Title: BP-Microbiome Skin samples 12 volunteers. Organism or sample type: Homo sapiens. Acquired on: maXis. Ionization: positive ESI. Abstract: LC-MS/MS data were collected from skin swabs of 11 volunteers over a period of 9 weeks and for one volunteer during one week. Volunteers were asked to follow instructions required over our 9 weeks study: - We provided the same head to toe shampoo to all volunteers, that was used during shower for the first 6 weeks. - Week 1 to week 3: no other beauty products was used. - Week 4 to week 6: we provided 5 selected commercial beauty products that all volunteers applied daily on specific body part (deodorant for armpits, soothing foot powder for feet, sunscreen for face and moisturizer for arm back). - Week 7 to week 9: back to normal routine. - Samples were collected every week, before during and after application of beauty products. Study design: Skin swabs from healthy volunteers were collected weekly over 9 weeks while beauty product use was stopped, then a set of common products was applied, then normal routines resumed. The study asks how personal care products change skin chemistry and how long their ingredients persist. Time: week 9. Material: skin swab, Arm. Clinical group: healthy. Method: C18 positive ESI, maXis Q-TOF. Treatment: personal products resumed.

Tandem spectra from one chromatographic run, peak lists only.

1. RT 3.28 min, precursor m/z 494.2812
89.0593 472
107.0477 405
109.0397 342
122.0394 241
122.0657 245
133.0856 999
153.0549 360
154.0605 241
155.0654 264
156.0770 256
174.0719 241
177.1110 416
215.0885 252
229.0277 252
239.1506 446
241.1064 475
251.0949 245
280.2713 256
281.1496 264
283.1694 446
284.1720 338
286.1358 371
305.1492 260
317.1747 245
337.1901 252
391.1976 423
435.2250 353
486.7785 267

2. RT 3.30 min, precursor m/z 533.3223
89.0585 422
109.0280 726
133.0859 999
153.0538 629
168.1216 333
177.1113 371
195.1220 555
212.1476 357
217.1044 433
239.1516 687
241.1069 352
283.1750 546
300.2018 425
305.1552 609
327.2042 754
344.2271 537
347.1697 354
349.1877 484
371.2253 381
391.1974 331
393.2095 433
435.2265 371
479.2463 555
480.2495 354
500.2855 354
508.7938 486
511.2719 309
523.2748 537

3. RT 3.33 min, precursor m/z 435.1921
107.0487 450
127.0351 126
133.0619 218
139.0499 458
151.0785 139
156.0720 255
159.1216 164
168.1045 185
181.0483 324
187.0276 182
202.1095 149
211.0060 121
219.1454 131
233.0813 129
235.0871 126
251.0896 144
267.0650 119
284.0847 177
303.0854 126
315.1324 131
347.0265 129
356.1212 185
360.0938 144
382.1113 144
386.3353 116
419.7361 119
421.2036 126
435.1940 999

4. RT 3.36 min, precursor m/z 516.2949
82.0381 913
89.0568 508
107.0744 560
121.0639 473
162.0360 560
162.0993 542
171.1023 525
177.1144 473
195.1216 947
197.0989 508
215.0912 500
239.1502 792
240.1492 482
243.1389 680
283.1789 999
286.1085 603
286.1353 585
302.1341 525
313.0879 491
315.1886 603
329.2004 611
359.7013 603
371.2260 921
372.2124 508
458.2798 525
460.3376 482
479.2457 913
511.1343 982

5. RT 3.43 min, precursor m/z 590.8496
89.0585 440
117.0557 346
121.0532 315
133.0846 866
153.0557 497
174.1611 329
177.1076 999
195.1223 715
283.1734 768
285.1292 324
291.1445 338
327.1971 635
328.1971 351
336.2975 329
344.2213 315
371.2293 528
372.7080 342
389.2639 329
391.2550 320
394.2119 338
415.2485 524
432.2798 581
435.2283 324
479.2400 346
480.2480 320
500.1789 324
557.2671 320
567.3026 648

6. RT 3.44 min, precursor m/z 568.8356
89.0569 475
109.0260 999
131.0688 411
133.0862 534
153.0537 855
177.1099 662
195.1237 582
197.0881 577
239.1475 502
256.1773 460
283.1757 818
327.1984 988
328.6818 390
344.2308 652
360.1960 379
371.2269 513
373.1834 593
388.2484 566
415.2523 657
416.2291 599
417.2298 374
423.7415 395
432.2752 599
476.3014 550
525.2704 550
527.3243 401
552.8187 898
567.3036 566

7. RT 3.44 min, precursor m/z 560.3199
89.0610 552
153.0560 908
177.1114 999
195.1235 524
198.7998 587
239.1479 887
241.1457 461
265.1358 426
283.1774 740
286.1897 433
306.1180 482
328.1786 454
359.1931 475
371.2221 538
372.2262 468
375.1374 468
379.2183 482
405.7150 482
414.2159 426
415.2583 901
438.2516 552
461.2558 433
486.7939 433
513.2137 433
545.3384 489
556.7151 447
557.2817 475
558.3270 747

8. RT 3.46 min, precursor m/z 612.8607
89.0601 543
109.0299 500
117.0556 293
121.0586 301
133.0864 999
149.1519 305
153.0531 523
177.1121 813
195.1223 404
212.1461 539
221.1393 420
239.1481 353
240.1556 293
283.1705 615
284.1819 290
300.2062 377
305.1566 392
327.2036 500
329.1606 412
350.1963 448
372.2343 396
373.1851 341
424.7484 373
432.2780 468
476.3050 337
479.2511 539
523.2864 468
611.3218 337

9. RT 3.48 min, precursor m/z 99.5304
89.6920 999

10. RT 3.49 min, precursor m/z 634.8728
133.0835 433
151.0955 390
177.1100 539
178.1157 507
179.0721 422
197.0805 619
239.1474 507
254.0887 379
283.1742 523
284.1773 556
285.1374 545
297.1686 369
300.2068 369
323.2188 411
344.2257 951
358.6954 454
371.2310 999
381.7187 465
388.2494 951
393.2020 577
394.2288 369
476.3038 668
481.2588 513
554.1796 374
567.3057 411
567.3145 609
604.8124 395
614.3193 406

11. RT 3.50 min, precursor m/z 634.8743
133.0849 829
143.0655 325
153.0593 679
205.1042 325
212.1452 305
217.0579 340
221.1362 385
224.0726 315
227.0762 315
239.1478 515
283.1777 999
289.0989 315
297.6794 315
309.1876 360
327.2012 699
344.2234 455
371.2305 589
390.2602 495
430.2517 310
432.2700 430
435.3261 315
503.1747 340
504.3214 340
523.2663 330
551.6275 370
567.3062 305
574.8239 355
611.3243 859

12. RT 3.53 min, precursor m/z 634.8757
87.0534 454
89.0580 534
117.0964 748
133.0854 999
153.0559 422
154.0596 342
177.1122 337
179.0677 374
195.1156 331
239.1473 700
241.1092 331
242.1096 337
256.1754 577
297.0797 347
327.1981 465
329.1569 534
344.2245 438
351.2535 347
367.1216 337
371.2236 539
388.2571 406
393.2074 347
435.2234 545
476.3112 609
520.3239 443
523.2753 460
568.2887 353
618.8561 593

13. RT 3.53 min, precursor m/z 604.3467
109.0258 999
125.0554 690
133.0828 981
134.0874 601
153.0561 645
177.1157 840
191.0715 575
193.0509 530
209.0843 583
239.1428 548
284.1785 575
300.2093 583
329.1587 530
356.1287 513
371.2266 911
382.7488 601
391.1956 893
415.2465 840
418.2180 521
437.2258 787
479.2624 619
492.0665 548
502.7915 557
506.3192 760
570.0393 504
587.2347 716
596.8458 557
601.3027 513

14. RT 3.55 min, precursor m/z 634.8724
109.0285 806
111.0207 442
125.0600 542
133.0859 999
153.0505 450
195.1171 628
239.1463 450
241.1043 435
271.0695 542
275.1201 514
280.0916 478
283.1744 492
285.1296 599
300.1992 535
301.2161 435
305.1540 514
329.1608 514
335.1828 642
365.1743 435
388.2572 885
424.7444 763
432.2734 657
435.2168 442
446.7739 457
481.2593 542
489.2354 442
523.2651 542
612.3347 585

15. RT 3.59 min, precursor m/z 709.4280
89.0588 254
133.0859 699
151.0737 242
153.0517 311
177.1127 669
181.0508 315
185.1133 261
199.1867 292
200.0743 338
220.0912 250
233.0708 261
256.1752 327
261.1208 246
283.1717 584
297.1793 250
300.2000 300
327.2035 380
343.0977 330
388.0802 261
459.2811 277
525.2856 357
565.8329 242
567.2964 300
570.3056 246
684.9067 415
699.3690 288
700.3925 265
709.4210 999

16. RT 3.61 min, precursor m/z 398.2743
99.0419 206
103.0757 466
125.1022 191
127.0912 164
129.0958 185
133.0876 166
133.1064 179
134.0852 215
140.0688 160
143.0918 173
147.1032 148
167.0623 182
173.1185 151
193.0842 157
205.1591 160
221.1512 185
227.1123 176
249.1100 170
265.1809 179
281.0739 170
283.1708 154
285.0741 145
365.2046 206
375.7535 164
382.2527 206
383.2353 200
395.1691 215
398.2753 999

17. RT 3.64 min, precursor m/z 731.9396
89.0663 290
109.0305 362
133.0842 603
155.0679 285
165.0872 285
175.0700 285
181.0503 999
195.1255 512
221.1336 275
229.1369 285
281.1541 270
307.0926 338
313.0891 294
327.2039 304
342.0638 294
343.0964 405
343.1234 314
347.0564 386
358.1389 314
363.2281 285
371.2893 299
373.1917 294
388.2526 439
401.3661 309
417.1949 319
432.2789 603
611.3210 400
706.9094 280

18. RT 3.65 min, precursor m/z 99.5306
89.5284 999
90.5304 640

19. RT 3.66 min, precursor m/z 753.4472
115.0725 575
151.0786 636
179.0723 545
183.0741 636
186.1018 686
233.1740 605
238.0685 575
239.1494 575
241.0777 636
277.0922 686
300.1976 616
304.1975 596
327.2080 646
327.2134 747
350.1891 767
371.7145 565
383.2292 565
408.0165 656
425.2568 555
432.2668 787
454.2761 575
491.4497 545
494.0577 605
513.2586 626
533.2662 767
534.8006 626
697.6993 585
753.4407 999

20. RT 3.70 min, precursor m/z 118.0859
75.0696 242
118.0867 999

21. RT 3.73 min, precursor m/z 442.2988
87.0385 487
93.0631 553
103.0745 908
133.0972 454
154.0964 421
163.0398 462
167.0699 528
173.0164 726
173.1158 438
177.0694 528
177.1117 520
188.0757 652
194.1186 586
221.1423 454
224.0429 462
228.1079 462
232.1580 644
252.1532 479
255.1420 454
262.1241 537
288.9673 413
351.0561 503
363.2468 487
397.2107 429
408.2411 446
426.2738 462
440.1676 669
442.2948 999

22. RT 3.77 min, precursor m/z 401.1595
102.0879 469
123.0428 484
123.0802 454
144.0516 575
150.8171 628
156.0744 477
167.0753 431
214.0721 492
217.0832 833
218.0930 522
219.0854 492
226.1126 469
246.1567 659
247.0791 522
247.0979 439
251.1030 492
265.0966 651
279.0929 447
280.0648 462
291.2153 447
307.0957 696
307.2351 583
330.1021 560
339.0917 530
339.1795 530
340.1834 484
367.2129 530
383.1482 999

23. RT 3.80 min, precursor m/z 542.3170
89.0593 682
120.1165 583
133.0672 643
137.0570 999
175.0724 672
177.1221 534
184.1298 544
222.0772 692
235.1387 613
237.0876 662
261.1399 643
265.1418 544
313.1836 653
318.1282 672
343.1008 564
348.1010 544
381.2022 564
383.2426 662
470.1653 712
470.3334 534
473.2610 662
479.2497 534
481.7316 643
503.1523 554
530.6657 554
534.7952 544
540.3399 593
542.3176 613

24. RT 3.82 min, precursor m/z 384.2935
109.0624 433
117.0892 566
140.0636 320
165.0511 333
165.0894 373
175.1092 433
175.1333 400
176.1340 333
185.1265 360
215.1320 393
223.0678 353
233.1761 879
247.7655 373
255.1195 446
259.0784 386
275.0867 373
276.0735 373
277.0850 413
290.9812 340
293.2134 373
319.0956 460
321.1599 313
339.1281 313
347.2151 393
364.2588 426
367.2683 999
368.2799 313
382.2587 313

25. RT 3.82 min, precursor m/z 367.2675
107.0847 495
117.0908 495
118.0945 675
125.0954 405
127.0708 378
129.0595 450
133.0833 432
140.0710 495
143.1106 468
149.0983 576
175.1318 999
195.1029 378
198.1245 468
209.1330 531
216.1450 405
221.0800 630
229.0671 639
287.0373 441
290.2119 405
309.2278 540
311.0553 387
325.1695 486
331.1908 387
333.1836 468
337.0775 495
350.1885 414
358.2662 585
365.1333 792

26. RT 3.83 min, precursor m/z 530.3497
87.0459 92
89.0566 95
118.0847 109
129.1003 92
133.0843 118
143.1059 84
147.0970 106
149.0960 80
158.8157 77
189.0857 87
192.0908 89
197.1321 106
212.1625 99
239.0999 106
243.1561 93
268.2911 81
282.9900 90
293.1148 81
327.1371 96
332.1250 96
453.3016 129
476.2759 83
492.2824 107
497.2924 80
515.2489 81
527.3236 80
528.2872 96
530.3497 999

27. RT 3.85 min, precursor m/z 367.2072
101.0600 353
123.0780 421
137.0990 360
141.0562 503
162.0690 436
172.1180 428
181.0461 436
181.1263 398
183.0954 368
207.1741 406
211.1355 390
216.0837 413
220.1057 443
224.9334 518
237.9149 458
248.0849 368
249.1977 398
267.1624 376
292.0845 458
337.1434 353
344.0959 360
348.2228 608
351.1826 383
351.3056 368
365.1356 368
365.2043 436
365.2363 368
367.2044 999

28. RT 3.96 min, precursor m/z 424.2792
87.0423 165
88.9312 194
110.0690 290
123.0406 176
124.0792 182
157.0869 170
159.1141 168
166.0950 174
189.1077 147
199.0969 188
213.1097 544
217.0669 182
217.1401 153
223.1304 191
227.1279 153
252.0775 155
293.1967 159
329.1034 155
358.2478 168
362.2662 165
363.3075 153
387.1933 242
388.2093 165
389.2111 227
405.2664 191
409.1736 165
410.1473 168
424.2842 999

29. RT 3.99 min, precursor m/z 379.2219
110.0696 281
111.0814 164
117.0899 156
119.0838 177
139.0589 264
179.0695 298
189.0939 298
202.1010 268
208.1453 212
221.0328 229
238.0468 212
239.1953 195
250.0834 173
290.1477 156
290.1748 216
301.1848 195
306.1698 177
322.1833 160
329.1104 160
342.2325 203
343.2225 229
345.1809 195
361.1582 173
363.3035 203
365.1321 290
375.1678 229
377.1961 160
379.2198 999

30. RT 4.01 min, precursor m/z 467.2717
118.0384 522
139.1058 321
155.1049 270
166.0847 293
177.1091 999
182.0882 293
195.1392 293
209.8870 310
213.1134 459
219.1131 270
245.1318 310
259.1682 419
282.7895 390
303.1823 402
309.2316 327
369.1928 304
390.2683 287
406.2834 281
415.2762 373
421.1547 316
431.2504 287
433.2425 304
435.2724 293
436.2518 327
441.1859 281
447.2443 287
465.2455 419
467.2720 557

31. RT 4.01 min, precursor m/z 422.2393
137.0641 358
141.0894 363
143.0679 620
143.1060 268
164.1000 710
189.1115 589
199.0930 489
201.1272 268
203.0744 431
211.0955 321
228.1290 263
234.0884 279
239.1615 373
245.1424 331
269.1743 263
307.2074 273
325.2021 289
344.0260 305
346.1161 321
362.2056 279
369.2081 326
371.2852 379
375.1487 284
387.2038 999
388.2092 310
388.2405 315
390.2368 263
405.1222 284

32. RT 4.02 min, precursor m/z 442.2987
103.0756 464
127.0912 355
136.0838 322
145.0221 306
147.1003 519
151.0762 268
158.0627 349
163.0577 284
185.0997 344
208.1369 289
216.1015 300
217.0377 328
228.0841 355
233.1770 491
247.1373 273
251.1639 360
259.0436 306
264.2043 284
289.2514 377
309.2039 295
325.0374 322
369.2237 388
373.1801 284
423.2594 289
425.2159 300
430.4956 377
440.2697 311
442.2985 999

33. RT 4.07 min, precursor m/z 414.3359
97.1027 207
109.0999 145
143.1132 139
157.0994 117
163.1110 153
171.1155 128
181.0489 136
184.1300 161
185.1348 218
189.1242 177
205.1164 161
217.0786 145
225.1095 142
301.1298 156
303.1582 120
315.1960 126
345.2301 197
359.2306 120
361.1094 139
377.2270 142
379.2057 156
381.2260 120
381.2706 131
386.1675 172
392.1558 164
412.1992 126
412.2715 145
414.3361 999

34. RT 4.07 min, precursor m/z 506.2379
89.0644 324
117.0707 234
129.0507 281
133.0812 264
174.0666 264
185.0817 221
197.0489 311
227.1363 221
230.1543 303
231.1717 229
241.1981 294
265.1357 307
283.1675 246
309.1492 999
310.1456 346
335.0918 229
335.1791 260
357.1538 216
359.1440 268
368.1548 255
384.2362 260
387.1095 294
394.2055 264
455.7475 281
459.2043 234
473.2443 225
473.3005 307
476.7928 255

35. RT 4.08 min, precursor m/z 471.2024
76.0459 357
118.0881 327
121.0663 333
126.0601 476
170.8192 369
173.0819 387
176.0868 375
177.0536 357
177.0800 327
181.0589 357
187.1555 404
219.0837 339
266.0298 333
285.0641 345
289.1386 351
303.1755 404
309.1434 999
318.2066 375
361.2001 339
371.2279 315
375.1411 357
409.1053 351
431.2010 375
441.1986 321
454.2422 375
455.2320 351
457.2638 357
469.3387 327

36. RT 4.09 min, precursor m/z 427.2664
97.0595 147
125.0931 153
137.0617 165
143.0489 162
167.0673 144
169.1215 162
176.0998 153
177.1101 347
179.0748 165
187.0737 173
191.1030 165
193.0978 141
209.0813 176
220.1175 188
240.1431 182
257.1080 150
290.2019 182
297.1172 208
299.1493 176
323.0117 182
350.1924 165
352.2041 199
367.1748 167
395.6550 234
402.2303 176
413.2570 245
425.2834 150
427.2620 999

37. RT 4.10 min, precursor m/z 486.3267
83.0513 150
89.0587 128
95.0876 134
99.0412 130
103.0752 208
115.0745 128
125.0598 124
133.0828 196
147.0977 187
147.1387 148
151.0686 115
176.1077 115
177.1143 155
183.1062 122
184.1190 140
195.1224 115
197.1185 107
199.1192 171
221.1362 109
223.1807 124
271.1012 161
272.1078 138
291.1034 115
309.2018 130
423.3031 124
449.2518 115
472.2886 132
486.3252 999

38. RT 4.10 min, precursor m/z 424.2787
97.0732 428
97.1026 327
99.0457 351
121.1012 309
125.0946 595
139.1057 351
140.0697 363
149.1397 351
156.0715 333
157.0769 333
173.1167 434
175.0698 452
175.1119 321
187.1335 404
205.1590 357
206.0854 327
207.9962 357
229.1423 511
229.2110 345
229.7983 357
231.1473 339
249.2196 315
321.1921 375
360.2596 321
370.2821 351
382.2705 434
389.1982 369
424.2781 999

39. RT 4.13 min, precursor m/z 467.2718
111.0416 443
122.0415 337
159.0639 349
171.1102 278
173.1000 426
189.1267 272
191.0645 301
207.1026 272
219.0777 331
237.0877 325
249.1286 313
251.1215 313
252.1328 408
262.1111 272
267.9363 337
271.0496 325
287.1149 307
316.1423 266
325.0836 331
335.1861 278
382.2472 367
401.2183 266
409.2417 313
449.2628 999
450.2636 343
465.2725 502
465.3201 325
467.2740 893

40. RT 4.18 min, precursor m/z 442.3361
101.0601 381
115.0681 446
117.0919 676
123.0734 366
123.1134 431
173.1393 474
175.1321 841
176.1532 553
193.0979 438
197.0784 366
211.1041 403
227.1212 410
233.1726 661
245.1410 359
251.1881 395
256.1845 424
261.1915 359
263.0582 446
279.2038 388
343.1820 453
363.2581 438
389.2360 410
402.2862 381
408.2651 366
411.2067 395
424.2888 374
424.3591 381
425.3214 999

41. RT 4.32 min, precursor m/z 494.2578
89.0719 463
121.0991 390
124.0771 390
140.0665 423
155.1026 457
171.1104 397
173.0921 351
179.1282 384
213.1107 344
219.0750 463
224.1472 364
227.1318 370
245.1351 364
294.1780 397
320.0961 430
346.8860 457
357.1652 364
369.1893 370
369.2504 397
409.1940 364
434.2199 628
439.2051 357
459.2617 774
462.2212 384
471.6544 410
475.2142 397
475.3226 370
477.2391 999

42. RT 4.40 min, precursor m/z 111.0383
86.9996 999
91.0262 957

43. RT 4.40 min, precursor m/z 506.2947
89.0597 560
107.0847 689
125.0937 551
135.1207 568
139.0729 577
140.0617 500
142.1586 629
163.1089 568
165.0895 603
165.1330 577
173.0974 689
184.1406 586
227.1281 861
233.1161 482
237.1673 629
239.1276 500
245.1317 500
259.1649 560
267.1482 491
315.0229 482
377.1495 594
395.2163 577
471.1877 999
471.2498 500
475.2700 500
497.9222 620
503.3041 680
504.3130 500

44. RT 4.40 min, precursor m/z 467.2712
89.0587 680
109.0999 777
121.0374 694
125.0910 694
135.1184 888
140.0758 680
146.0964 874
183.1304 832
209.1101 790
215.1088 680
217.1078 735
251.1283 888
259.0817 735
291.1645 860
319.0332 652
327.2018 790
337.1726 666
391.1719 652
392.2460 735
397.1670 652
409.2257 763
412.2473 888
429.2257 832
440.3344 680
457.5568 999
465.2072 957
465.2379 652
465.3228 638

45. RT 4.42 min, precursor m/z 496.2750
109.0646 316
111.0460 348
155.0707 670
156.0732 208
157.0855 518
160.8339 257
173.0778 290
185.0969 199
198.0883 176
199.0987 260
201.1112 605
217.1060 999
233.1496 179
247.2028 172
261.1295 325
263.1486 543
267.1625 280
277.1350 199
291.1952 199
303.1962 215
355.1091 211
364.0467 172
392.0415 199
423.1929 208
460.2740 179
461.2512 185
478.2522 189
479.2390 381

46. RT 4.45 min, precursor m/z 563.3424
80.0516 507
89.0577 976
102.0659 605
120.9918 515
124.0813 469
132.0761 522
132.0967 484
146.0942 522
155.0999 500
168.1044 560
188.1138 469
199.1270 553
211.1878 484
221.1373 999
222.1424 477
225.1540 522
243.1512 749
252.1657 484
253.1705 469
277.1712 620
286.1590 575
298.1632 515
305.1479 530
320.8786 469
335.2151 545
347.9341 613
561.3273 711
563.3446 779

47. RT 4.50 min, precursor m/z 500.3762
85.0250 426
89.0568 558
119.0828 465
124.0791 519
124.1079 480
133.0879 527
149.0936 410
165.1227 434
175.1324 434
183.1358 511
205.0849 519
207.0969 527
259.1777 426
263.1226 441
283.0937 410
293.0399 426
346.2047 527
359.1436 426
393.6883 395
397.0560 488
452.5401 527
479.3133 465
483.3559 999
484.3166 403
484.3496 449
498.2859 395
498.3348 627
498.4812 418

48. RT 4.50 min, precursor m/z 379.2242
121.0399 321
139.0495 293
151.1126 349
163.0753 328
165.0972 377
173.1183 328
177.0904 370
198.9761 524
203.1423 293
207.1713 293
209.1129 447
221.0535 349
228.0748 426
231.1685 377
243.1809 419
254.1014 433
263.0549 307
267.0227 314
297.1001 363
315.0934 426
326.1813 307
343.2151 300
359.9050 363
361.2234 398
361.2390 419
362.2168 412
364.2210 335
379.2231 999

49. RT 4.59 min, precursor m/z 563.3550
87.0441 448
102.0658 464
117.0211 440
133.0821 456
149.0620 456
152.0770 425
155.1048 440
165.0895 543
168.1096 496
191.1030 425
197.0934 448
210.1145 519
237.2071 488
247.1027 503
251.1282 480
273.1286 425
274.1447 448
295.1980 433
303.0056 480
322.2119 519
351.1566 425
355.1801 433
410.9003 456
417.2756 448
526.3257 448
545.2960 433
561.3420 433
563.3501 999

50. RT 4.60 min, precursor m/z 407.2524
97.0987 68
101.0612 110
105.0700 85
121.0377 99
121.1077 75
125.0925 186
139.0491 144
149.0596 69
167.1393 73
182.0801 76
193.0840 79
229.1398 127
243.1903 71
255.1609 71
323.1475 71
364.3045 80
370.2341 117
371.1931 87
371.2183 68
387.0506 93
387.2396 120
389.2417 148
390.2092 66
390.2479 78
390.3035 96
391.2859 71
405.2202 86
407.2548 999

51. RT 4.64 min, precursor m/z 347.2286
85.0617 267
95.0838 239
114.9338 158
122.1052 170
135.1137 178
149.0936 226
155.1024 186
173.1236 344
175.0961 259
179.1014 150
188.0675 267
189.1076 170
211.0781 230
213.1453 295
226.2161 999
227.2197 251
241.1701 230
242.1311 287
255.0593 158
273.1056 230
275.2023 214
287.0913 279
287.1922 348
289.1666 182
295.2219 170
301.1779 198
327.2342 170
345.2737 251
